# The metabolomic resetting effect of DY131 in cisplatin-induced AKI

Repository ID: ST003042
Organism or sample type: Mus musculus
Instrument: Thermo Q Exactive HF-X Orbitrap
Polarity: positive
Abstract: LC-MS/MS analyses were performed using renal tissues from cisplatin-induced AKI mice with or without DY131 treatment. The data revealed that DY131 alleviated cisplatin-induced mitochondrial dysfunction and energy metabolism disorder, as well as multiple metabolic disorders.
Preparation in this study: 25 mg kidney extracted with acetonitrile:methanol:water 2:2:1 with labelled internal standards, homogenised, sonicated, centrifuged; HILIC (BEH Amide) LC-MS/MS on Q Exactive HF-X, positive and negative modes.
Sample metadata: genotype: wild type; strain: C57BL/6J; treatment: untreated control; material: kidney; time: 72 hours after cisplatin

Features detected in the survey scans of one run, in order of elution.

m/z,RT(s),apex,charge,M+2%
83.1,360,3.5e5,-,-
179.1,360,1.6e4,-,-
192.1,361,1.8e5,-,-
182.0,361,1.2e5,-,-
303.2,361,2.0e4,-,-
190.1,362,5.3e4,-,-
189.1,362,4.9e4,-,-
301.1,362,4.6e4,-,-
281.1,362,3.6e4,-,-
158.1,362,2.8e4,-,-
183.1,362,2.8e4,-,-
103.1,363,3.6e5,-,-
87.1,363,2.2e5,-,-
273.1,363,1.4e5,-,-
236.1,363,6.7e4,-,-
237.2,363,4.9e4,-,-
288.3,363,4.4e4,-,-
81.0,363,2.7e4,-,-
316.2,364,3.7e5,-,-
92.0,364,1.4e5,-,-
223.0,364,1.3e5,1,-
230.1,364,1.1e5,-,-
234.1,364,1.0e5,-,-
301.1,364,8.7e4,-,-
248.1,364,6.0e4,-,-
256.2,364,5.9e4,-,-
315.2,364,4.8e4,-,-
337.1,364,4.6e4,-,-
218.1,364,4.3e4,-,-
180.1,364,2.4e4,-,-
208.2,365,2.3e5,1,6
297.1,365,1.3e5,-,-
171.1,365,1.0e5,-,-
226.2,365,9.0e4,-,-
300.1,365,5.5e4,-,-
256.3,365,4.6e4,-,-
108.1,365,4.0e4,-,-
259.1,365,3.5e4,-,-
271.1,365,2.3e4,-,-
260.1,366,3.3e5,-,-
215.1,366,1.6e5,-,-
262.1,366,9.8e4,-,-
207.1,366,9.3e4,-,-
125.1,366,9.0e4,-,-
98.1,366,6.9e4,-,-
243.1,366,6.3e4,-,-
344.2,366,6.3e4,-,-
95.1,366,6.3e4,-,-
163.1,366,5.9e4,-,-
244.1,366,4.0e4,-,-
178.1,366,3.0e4,-,-
99.1,367,2.7e5,-,-
161.1,367,2.6e5,-,-
173.1,367,1.5e5,-,-
257.1,367,1.5e5,-,-
86.1,367,1.5e5,-,-
142.1,367,1.1e5,-,-
153.1,367,7.0e4,-,-
359.1,367,5.0e4,-,-
322.0,371,2.9e5,-,-
295.0,371,2.4e5,-,-
285.0,372,3.4e5,-,-
520.9,372,3.2e5,-,-
579.0,372,2.7e5,-,-
131.0,372,2.4e5,-,-
203.0,372,1.7e5,-,-
356.9,373,3.1e5,-,-
422.9,373,2.3e5,-,-
380.9,374,3.4e5,-,-
103.0,374,3.3e5,-,-
161.5,374,2.9e5,-,-
162.7,374,2.9e5,-,-
198.1,376,1.8e5,-,-
230.1,377,2.0e5,-,-
126.1,377,1.3e5,-,-
245.1,378,2.3e5,-,-
108.1,378,9.4e4,-,-
159.1,378,6.5e4,-,-
98.1,378,5.5e4,-,-
86.1,379,1.7e5,-,-
332.1,379,2.3e4,-,-
165.0,380,2.0e5,-,-
141.1,380,1.9e5,-,-
288.1,380,1.4e5,-,-
234.1,380,9.6e4,-,-
155.1,380,5.5e4,-,-
109.1,380,5.5e4,-,-
271.1,380,2.5e4,-,-
201.1,381,4.3e4,-,-
362.2,382,2.7e5,-,-
330.2,382,2.2e4,-,-
267.1,383,6.9e4,-,-
199.1,384,2.1e5,-,-
197.1,384,1.7e5,-,-
131.1,384,1.1e5,-,-
243.1,384,6.9e4,-,-
139.1,384,6.0e4,-,-
183.1,384,4.2e4,-,-
344.0,384,2.6e4,-,-
107.1,384,2.4e4,-,-
202.0,384,2.0e4,-,-
176.1,385,3.7e5,-,-
244.1,385,2.6e5,-,-
508.3,385,2.5e5,-,-
87.1,385,2.1e5,-,-
302.1,385,1.8e5,1,-
156.1,385,1.4e5,-,-
278.1,385,1.3e5,-,-
214.1,385,9.0e4,-,-
143.1,385,5.8e4,-,-
223.0,385,5.3e4,-,-
213.1,385,4.7e4,-,-
294.0,385,3.8e4,-,-
433.1,385,3.6e4,-,-
367.1,385,3.4e4,-,-
386.1,385,3.1e4,-,-
180.1,385,2.9e4,-,-
210.0,385,2.1e4,-,-
168.1,386,1.3e5,-,-
289.2,386,6.8e4,-,-
189.1,386,5.7e4,-,-
80.0,386,4.7e4,-,-
430.2,386,4.5e4,-,-
310.2,386,4.0e4,-,-
314.2,386,3.3e4,-,-
81.0,387,1.8e4,-,-
246.1,388,2.5e5,-,-
234.1,388,1.1e5,1,-
375.1,388,6.4e4,-,-
139.1,388,4.7e4,-,-
297.1,388,3.4e4,-,-
161.1,388,3.2e4,-,-
402.1,388,2.3e4,-,-
179.1,388,1.5e4,-,-
96.0,389,3.5e5,-,-
279.1,389,1.7e5,-,-
250.1,389,3.5e4,-,-
204.1,389,2.9e4,-,-
406.1,389,3.7e5,1,-
124.1,389,3.6e5,-,-
422.1,389,1.2e5,-,-
215.1,389,9.2e4,-,-
150.0,389,8.0e4,-,-
362.2,389,3.2e4,-,-
178.1,389,2.9e4,-,-
224.1,389,2.7e4,-,-
188.0,390,1.4e5,-,-
260.1,390,1.2e5,-,-
157.1,390,1.2e5,-,-
226.2,390,9.3e4,-,-
257.1,390,8.4e4,-,-
138.1,390,3.7e4,-,-
251.1,390,3.7e4,-,-
270.1,390,3.1e4,-,-
457.2,390,1.8e4,-,-
95.1,391,9.6e4,-,-
289.2,391,3.0e4,-,-
328.2,391,2.0e4,-,-
359.2,392,2.7e5,-,-
287.1,392,4.5e4,-,-
302.2,393,1.2e5,-,-
288.2,393,6.9e4,-,-
310.1,393,5.7e4,-,-
274.1,393,3.6e4,-,-
82.1,393,2.5e4,-,-
231.2,394,2.0e5,-,-
258.1,394,2.0e5,-,-
92.1,394,1.1e5,-,-
318.2,394,8.6e4,-,-
213.1,394,8.5e4,-,-
93.1,394,8.3e4,-,-
292.1,394,3.1e4,-,-
316.2,395,3.4e5,-,-
214.1,395,2.6e5,-,-
145.1,395,2.1e5,-,-
85.0,395,1.8e5,-,-
203.1,395,1.7e5,-,-
207.0,395,1.4e5,-,-
152.0,395,1.2e5,-,-
332.2,395,1.1e5,-,-
315.1,395,1.0e5,-,-
331.1,395,9.8e4,-,-
234.1,395,9.2e4,-,-
273.1,395,7.8e4,-,-
527.1,395,7.5e4,-,-
158.1,395,2.5e4,-,-
236.1,396,3.6e5,-,-
151.0,396,2.0e5,-,-
206.1,396,8.5e4,-,-
353.1,396,5.5e4,-,-
239.1,396,5.3e4,-,-
199.0,397,2.8e5,-,-
243.1,397,1.7e5,-,-
139.1,397,5.9e4,-,-
270.1,398,7.7e4,-,-
402.1,398,3.6e4,-,-
200.1,399,2.7e5,-,-
262.1,399,2.5e5,-,-
182.1,399,2.0e5,-,-
314.2,399,1.2e5,-,-
